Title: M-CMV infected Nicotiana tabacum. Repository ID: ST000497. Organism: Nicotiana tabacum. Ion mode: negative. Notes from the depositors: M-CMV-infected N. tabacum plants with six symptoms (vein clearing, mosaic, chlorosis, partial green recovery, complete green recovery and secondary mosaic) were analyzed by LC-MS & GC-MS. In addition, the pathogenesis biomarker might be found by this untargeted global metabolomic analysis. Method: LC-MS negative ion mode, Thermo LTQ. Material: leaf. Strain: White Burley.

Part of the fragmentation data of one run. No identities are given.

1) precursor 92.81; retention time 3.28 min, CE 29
{92.70, 100} {60.09, 1}

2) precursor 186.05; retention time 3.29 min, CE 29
{166.99, 100} {166.03, 49} {147.97, 48} {125.02, 43} {167.79, 43} {146.99, 43} {123.91, 40} {140.97, 27} {92.71, 24} {90.74, 22} {91.87, 22} {122.94, 19} {145.96, 13} {121.83, 12} {115.83, 11} {154.80, 10} {116.91, 10} {148.84, 9}

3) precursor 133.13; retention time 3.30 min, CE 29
{132.91, 100} {114.83, 5} {88.89, 1} {100.86, 1}

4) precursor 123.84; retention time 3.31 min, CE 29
{61.73, 100} {79.61, 73} {123.88, 31} {91.91, 3} {104.02, 3} {104.91, 2} {109.01, 2}

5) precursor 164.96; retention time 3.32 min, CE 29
{146.83, 100} {136.96, 87} {148.87, 70} {165.12, 69} {120.89, 65} {132.79, 59} {100.94, 37} {92.82, 30} {135.84, 29} {147.97, 22} {131.83, 22} {73.82, 21} {118.83, 20} {119.95, 17} {102.94, 17} {133.96, 15} {101.94, 14} {121.98, 13}

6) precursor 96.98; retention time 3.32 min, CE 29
{96.69, 100} {52.64, 3}

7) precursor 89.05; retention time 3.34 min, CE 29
{88.82, 100} {74.87, 1} {70.91, 1}

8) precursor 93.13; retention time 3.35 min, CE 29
{92.76, 100} {73.88, 1}

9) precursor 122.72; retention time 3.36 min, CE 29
{122.88, 100} {77.79, 5} {90.66, 3} {104.87, 3} {103.94, 2}

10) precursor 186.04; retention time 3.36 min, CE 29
{166.87, 100} {168.02, 72} {146.85, 56} {124.89, 48} {147.96, 47} {165.87, 46} {123.81, 43} {140.89, 32} {91.83, 29} {92.99, 28} {116.93, 20} {185.96, 18} {121.82, 17} {122.84, 17} {148.96, 16} {90.87, 16} {134.95, 13} {115.90, 13}

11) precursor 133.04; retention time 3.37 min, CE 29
{132.96, 100} {114.93, 3} {88.78, 2} {113.93, 1} {100.88, 1}

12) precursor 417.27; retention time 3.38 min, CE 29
{261.02, 100} {247.10, 100} {186.92, 97} {172.95, 78} {262.10, 12} {124.92, 10} {248.14, 10} {187.98, 8} {174.03, 5} {399.32, 4}

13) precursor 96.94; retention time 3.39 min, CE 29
{96.80, 100} {52.71, 3}

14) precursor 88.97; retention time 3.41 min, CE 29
{88.77, 100} {87.86, 12}

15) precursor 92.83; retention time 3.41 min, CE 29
{92.91, 100} {91.93, 16}

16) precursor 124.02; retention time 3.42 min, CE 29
{61.64, 100} {79.49, 79} {123.82, 35} {104.91, 8} {90.67, 3} {96.79, 2} {91.90, 2} {59.83, 2}

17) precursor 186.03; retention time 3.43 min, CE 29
{166.94, 100} {124.98, 41} {123.82, 41} {147.01, 39} {167.93, 39} {165.97, 35} {147.88, 31} {140.86, 29} {91.85, 26} {92.87, 16} {90.90, 15} {122.84, 14} {90.02, 12} {115.15, 11} {141.80, 11} {146.04, 11} {115.83, 11} {135.91, 10}

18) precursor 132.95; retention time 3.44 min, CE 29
{132.81, 100} {114.86, 3} {88.83, 2} {100.90, 1} {87.97, 1} {104.92, 1} {103.95, 1} {86.89, 1} {112.99, 1} {70.90, 1} {99.90, 1} {85.94, 1}

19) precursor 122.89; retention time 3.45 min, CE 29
{122.82, 100} {77.91, 5} {103.75, 4} {59.68, 4} {58.75, 2} {104.81, 2} {90.80, 1} {96.91, 1} {61.94, 1} {93.88, 1} {94.95, 1} {102.95, 1}

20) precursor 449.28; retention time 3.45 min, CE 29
{240.94, 100} {257.02, 65} {238.89, 20} {241.91, 7} {257.97, 4} {258.95, 2}

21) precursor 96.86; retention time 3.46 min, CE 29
{96.73, 100} {52.76, 3} {66.89, 1}

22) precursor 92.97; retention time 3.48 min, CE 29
{92.89, 100} {91.82, 11}

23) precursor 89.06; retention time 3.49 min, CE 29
{88.75, 100} {74.95, 1} {60.03, 1}

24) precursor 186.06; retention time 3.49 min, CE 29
{166.80, 100} {167.93, 55} {147.86, 53} {165.85, 52} {125.05, 43} {146.93, 35} {123.86, 33} {141.03, 29} {91.84, 23} {168.90, 19} {123.04, 19} {115.93, 17} {122.07, 16} {92.76, 16} {148.94, 16} {90.78, 14} {116.94, 14} {142.00, 12}

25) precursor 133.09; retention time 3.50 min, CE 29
{132.85, 100} {114.79, 3} {88.88, 1} {100.82, 1}

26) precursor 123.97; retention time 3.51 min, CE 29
{61.77, 100} {79.56, 76} {123.83, 37} {104.84, 7} {104.04, 3} {91.89, 3}

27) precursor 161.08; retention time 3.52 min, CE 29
{116.80, 100} {130.90, 62} {132.73, 51} {100.82, 30} {112.76, 29} {161.04, 24} {96.83, 23} {129.71, 18} {88.73, 16} {142.98, 15} {72.80, 15} {98.87, 10} {114.82, 10} {84.65, 9} {58.82, 8} {82.68, 6} {124.74, 4} {117.92, 3}

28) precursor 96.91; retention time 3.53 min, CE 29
{96.86, 100} {52.64, 3}

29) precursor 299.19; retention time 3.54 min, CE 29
{201.11, 100} {183.04, 80} {263.20, 62} {281.17, 44} {219.04, 35} {142.96, 31} {181.01, 31} {149.00, 19} {165.08, 19} {154.95, 18} {210.95, 17} {193.01, 13} {264.24, 10} {202.09, 10} {96.87, 9} {184.14, 8} {138.95, 7} {199.13, 6}

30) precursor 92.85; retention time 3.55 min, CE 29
{92.87, 100} {72.97, 1}

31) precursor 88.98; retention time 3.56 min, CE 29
{88.69, 100} {58.90, 1} {70.92, 1} {59.97, 1}

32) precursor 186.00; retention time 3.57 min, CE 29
{167.00, 100} {168.01, 48} {146.90, 45} {165.93, 42} {123.92, 34} {124.98, 32} {147.96, 30} {91.88, 27} {140.89, 26} {91.02, 18} {92.92, 14} {115.78, 14} {145.88, 13} {154.86, 11} {148.97, 10} {116.93, 10} {123.01, 10} {121.88, 9}

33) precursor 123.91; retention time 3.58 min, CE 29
{61.76, 100} {79.73, 49} {123.74, 46} {79.11, 17} {104.92, 8} {103.79, 6} {90.84, 5} {59.77, 4} {92.75, 2}

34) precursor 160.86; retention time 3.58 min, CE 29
{116.85, 100} {130.84, 64} {160.92, 35} {132.88, 33} {112.87, 22} {88.79, 19} {100.86, 19} {142.87, 18} {116.15, 16} {72.75, 16} {96.87, 15} {58.83, 12} {129.78, 10} {82.76, 8} {84.79, 7} {98.88, 7} {128.71, 6} {114.99, 6}

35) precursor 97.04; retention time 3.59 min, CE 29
{96.72, 100} {52.68, 3}

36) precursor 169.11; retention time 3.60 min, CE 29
{124.83, 100} {168.92, 17} {126.02, 8}

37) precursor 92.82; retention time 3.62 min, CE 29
{92.70, 100} {91.74, 11}

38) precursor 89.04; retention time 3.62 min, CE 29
{88.79, 100} {74.87, 1}

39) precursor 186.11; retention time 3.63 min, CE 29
{166.93, 100} {167.94, 49} {123.94, 47} {147.95, 45} {147.00, 44} {124.91, 42} {165.99, 33} {91.90, 32} {140.91, 27} {92.78, 22} {115.96, 18} {116.88, 16} {122.83, 15} {154.90, 12} {135.88, 12} {149.02, 12} {134.83, 10} {186.01, 10}

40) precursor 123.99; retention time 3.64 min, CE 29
{61.77, 100} {79.62, 74} {123.84, 40} {104.98, 9} {103.91, 5} {78.60, 4} {90.67, 3}

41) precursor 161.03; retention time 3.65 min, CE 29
{116.67, 100} {130.92, 46} {132.71, 37} {161.05, 28} {112.79, 24} {72.86, 20} {142.93, 17} {88.94, 15} {100.80, 15} {96.84, 14} {129.95, 12} {84.70, 11} {58.79, 8} {82.79, 7} {114.94, 6} {102.86, 6} {70.62, 5} {114.02, 5}

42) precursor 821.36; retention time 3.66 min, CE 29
{698.29, 100} {789.40, 37} {517.29, 11} {790.35, 9} {803.40, 9} {666.41, 4} {686.46, 3}

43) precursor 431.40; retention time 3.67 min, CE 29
{261.02, 100} {187.04, 81} {262.15, 13} {188.11, 6} {124.87, 5}

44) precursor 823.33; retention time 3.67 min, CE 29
{698.34, 100} {699.32, 42} {803.40, 5} {700.34, 5} {789.35, 5} {804.41, 4} {790.29, 2}

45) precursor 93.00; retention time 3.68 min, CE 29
{92.83, 100} {60.98, 1} {76.99, 1}

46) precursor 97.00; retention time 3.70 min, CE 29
{96.67, 100} {52.78, 3}

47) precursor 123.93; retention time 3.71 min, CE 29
{61.73, 100} {79.58, 65} {123.90, 41} {104.95, 11} {90.69, 4} {103.75, 4} {91.85, 2}

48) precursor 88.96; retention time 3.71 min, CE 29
{88.81, 100} {87.91, 17}

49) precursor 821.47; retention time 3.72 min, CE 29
{698.43, 100} {803.34, 32} {657.39, 29} {699.45, 21} {804.35, 12} {656.46, 10} {625.40, 9} {658.44, 6} {789.38, 5} {771.37, 5} {666.30, 4} {624.40, 3} {626.37, 3}

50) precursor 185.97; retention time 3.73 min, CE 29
{166.97, 100} {168.03, 58} {123.82, 48} {147.93, 43} {124.75, 42} {165.83, 35} {146.81, 30} {140.79, 29} {122.83, 25} {91.74, 25} {145.84, 19} {148.92, 19} {92.78, 16} {90.84, 15} {115.87, 13} {155.01, 12} {116.88, 10} {134.90, 10}

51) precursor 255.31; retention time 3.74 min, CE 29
{237.07, 100} {255.18, 96} {211.13, 39} {236.10, 22} {224.71, 18} {212.12, 17} {234.77, 11} {228.82, 10} {240.74, 10} {195.11, 10} {227.94, 9} {239.14, 9} {212.88, 8} {209.43, 7} {197.04, 7} {250.59, 7} {165.04, 6} {225.65, 6}

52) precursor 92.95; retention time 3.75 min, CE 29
{92.83, 100} {61.99, 1} {73.91, 1}

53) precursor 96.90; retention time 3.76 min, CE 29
{96.68, 100} {52.74, 3}

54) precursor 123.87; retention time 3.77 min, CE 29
{61.67, 100} {79.57, 58} {123.85, 47} {104.87, 7} {104.04, 4} {90.74, 3} {92.95, 3} {59.83, 3} {78.11, 3}

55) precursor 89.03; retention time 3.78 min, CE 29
{88.84, 100} {87.95, 13}

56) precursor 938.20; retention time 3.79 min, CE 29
{803.29, 100}

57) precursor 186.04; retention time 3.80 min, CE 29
{166.99, 100} {147.97, 50} {146.98, 45} {124.92, 44} {165.76, 41} {167.86, 41} {123.85, 39} {140.87, 27} {92.88, 23} {91.82, 21} {146.02, 20} {122.90, 16} {141.88, 16} {121.91, 15} {148.95, 14} {90.84, 14} {186.11, 14} {116.94, 12}

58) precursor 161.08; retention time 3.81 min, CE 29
{116.81, 100} {130.97, 44} {132.99, 28} {100.86, 22} {160.99, 22} {72.76, 18} {96.91, 17} {112.87, 16} {142.73, 14} {88.79, 14} {58.79, 11} {84.76, 11} {82.80, 9} {114.74, 8} {129.89, 6} {132.10, 5} {128.78, 4} {80.82, 4}

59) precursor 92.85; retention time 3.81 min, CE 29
{92.74, 100} {73.96, 1}

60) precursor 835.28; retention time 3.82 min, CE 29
{803.45, 100} {771.38, 20} {804.46, 5} {712.47, 2}

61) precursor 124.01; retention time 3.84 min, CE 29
{61.71, 100} {79.50, 71} {123.89, 54} {104.84, 13} {78.67, 7} {59.72, 4} {96.50, 4} {90.77, 2} {91.94, 2}

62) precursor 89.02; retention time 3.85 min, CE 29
{88.81, 100} {70.90, 1}

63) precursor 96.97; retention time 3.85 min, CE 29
{96.65, 100} {52.68, 3}

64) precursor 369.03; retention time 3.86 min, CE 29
{178.84, 100} {160.94, 11} {118.88, 10} {142.92, 9} {112.75, 5} {130.91, 3}

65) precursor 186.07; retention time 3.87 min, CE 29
{166.95, 100} {167.97, 56} {147.98, 56} {124.98, 52} {147.02, 47} {123.91, 46} {166.05, 34} {140.95, 26} {92.02, 24} {90.81, 24} {122.82, 19} {92.88, 16} {148.87, 15} {115.79, 14} {146.04, 13} {116.90, 11} {135.82, 10} {154.91, 10}

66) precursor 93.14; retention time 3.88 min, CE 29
{92.77, 100} {72.98, 1} {60.98, 1}

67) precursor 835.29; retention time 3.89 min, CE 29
{803.38, 100} {771.46, 33} {804.41, 28} {772.46, 12} {727.37, 5} {712.36, 4}

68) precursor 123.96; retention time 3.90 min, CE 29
{61.60, 100} {79.63, 90} {123.85, 43} {104.86, 5} {90.77, 4} {59.78, 2}

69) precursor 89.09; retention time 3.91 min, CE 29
{88.78, 100} {70.91, 1}

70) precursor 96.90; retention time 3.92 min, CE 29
{96.77, 100} {52.68, 4}

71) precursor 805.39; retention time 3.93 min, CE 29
{773.37, 100} {774.47, 37} {682.40, 3}

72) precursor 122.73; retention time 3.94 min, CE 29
{122.81, 100} {58.77, 3} {104.78, 2} {103.80, 2} {59.76, 2} {90.84, 2} {77.95, 2} {93.89, 1} {75.89, 1}

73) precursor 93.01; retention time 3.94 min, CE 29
{92.69, 100} {91.78, 10}

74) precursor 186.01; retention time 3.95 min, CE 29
{166.88, 100} {167.87, 51} {123.85, 49} {147.81, 48} {146.97, 43} {165.98, 37} {124.95, 37} {91.77, 30} {140.92, 28} {92.77, 25} {123.04, 21} {90.88, 20} {115.77, 16} {116.87, 16} {154.92, 14} {145.82, 14} {89.87, 12} {122.04, 11}
